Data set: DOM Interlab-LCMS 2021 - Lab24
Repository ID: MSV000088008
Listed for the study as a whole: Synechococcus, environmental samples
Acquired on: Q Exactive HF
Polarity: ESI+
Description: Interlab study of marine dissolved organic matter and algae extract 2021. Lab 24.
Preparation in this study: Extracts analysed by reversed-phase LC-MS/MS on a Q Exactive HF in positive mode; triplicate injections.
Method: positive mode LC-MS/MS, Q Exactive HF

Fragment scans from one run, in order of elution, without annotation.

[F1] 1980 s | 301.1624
dominant (over 50%):
301.1627
minor (5 to 20%):
55.0559, 65.9483, 117.0185, 125.9692, 171.0044, 248.0088, 277.1635

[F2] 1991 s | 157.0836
dominant (over 50%):
157.0839
minor (5 to 20%):
62.9638, 63.9448, 66.9704, 69.0701, 73.1047, 85.9196, 93.0700, 111.0806, 114.1263, 119.9664, 122.8469, 131.9309, 139.0757

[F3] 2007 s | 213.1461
dominant (over 50%):
213.1463
minor (5 to 20%):
79.0643, 89.0603, 107.0855
trace (up to 5%):
75.9743

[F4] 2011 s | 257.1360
dominant (over 50%):
257.1362
minor (5 to 20%):
98.9220, 148.1024

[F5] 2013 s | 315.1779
dominant (over 50%):
315.1781
major (20 to 50%):
215.2002
minor (5 to 20%):
304.1620
trace (up to 5%):
64.9990, 97.9417, 142.0169, 145.0085, 159.8550, 169.1580, 280.3206

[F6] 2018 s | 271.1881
dominant (over 50%):
271.1883
trace (up to 5%):
59.9435, 109.0845, 124.9913, 177.1453

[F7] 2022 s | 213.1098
dominant (over 50%):
213.1100
minor (5 to 20%):
64.0665, 107.0855, 141.1876

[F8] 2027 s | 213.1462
dominant (over 50%):
213.1463
trace (up to 5%):
78.9817, 84.0728

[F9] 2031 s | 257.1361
dominant (over 50%):
257.1363
minor (5 to 20%):
73.0362, 138.8783, 168.8146, 219.1635
trace (up to 5%):
82.8968, 238.8308

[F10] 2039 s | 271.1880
dominant (over 50%):
271.1882
minor (5 to 20%):
215.1421
trace (up to 5%):
213.0761, 223.8910

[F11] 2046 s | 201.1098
dominant (over 50%):
201.1102
minor (5 to 20%):
81.9061, 87.0289, 99.9733, 100.8667, 109.1016, 123.1168, 185.0280, 189.8670
trace (up to 5%):
58.0689, 81.0363

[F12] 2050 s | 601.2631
dominant (over 50%):
601.2630
major (20 to 50%):
217.0889
minor (5 to 20%):
68.9247, 82.9455, 100.9661, 117.1282, 150.9140, 157.8484, 181.1843, 270.9874, 304.1757, 308.3167, 345.0223, 349.6862, 374.1283

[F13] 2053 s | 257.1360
dominant (over 50%):
257.1362
minor (5 to 20%):
92.9369, 216.2508, 219.1095, 222.0978, 246.1723
trace (up to 5%):
56.8965, 59.9891, 72.9677, 94.1016

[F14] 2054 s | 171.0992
dominant (over 50%):
171.0995
minor (5 to 20%):
69.0700, 72.0444, 79.0248, 83.0856, 89.0710, 125.0963, 131.9763, 140.9205, 153.0912, 154.0868

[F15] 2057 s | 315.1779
dominant (over 50%):
315.1779
minor (5 to 20%):
218.8150
trace (up to 5%):
170.0041, 207.1008, 209.0067, 209.1429, 287.8490, 304.1637, 312.8996

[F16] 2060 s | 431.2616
dominant (over 50%):
431.2621
minor (5 to 20%):
74.9541, 151.8717, 216.2634, 241.7454, 273.7051, 304.1653, 351.3340

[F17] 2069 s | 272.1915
dominant (over 50%):
272.1917
minor (5 to 20%):
236.2458
trace (up to 5%):
62.9146, 71.0707, 110.1509, 231.7639

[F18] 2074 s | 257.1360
dominant (over 50%):
257.1363
trace (up to 5%):
55.9881, 73.0992, 155.1707

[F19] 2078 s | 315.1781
dominant (over 50%):
315.1783
minor (5 to 20%):
219.8359, 304.1754
trace (up to 5%):
83.0583

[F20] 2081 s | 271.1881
dominant (over 50%):
271.1881
minor (5 to 20%):
57.0702, 57.9011, 229.2162, 250.9159, 260.2198
trace (up to 5%):
71.0856, 114.9157, 228.0569

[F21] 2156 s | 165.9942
dominant (over 50%):
142.9783
major (20 to 50%):
119.9623, 156.9575, 160.9888
minor (5 to 20%):
73.0649, 101.9516, 137.9730
trace (up to 5%):
59.0495, 83.9412, 87.0441, 120.0889, 122.0193, 124.9678, 125.0190, 133.9414, 138.0553, 142.8874, 147.9573, 148.0837, 165.9938
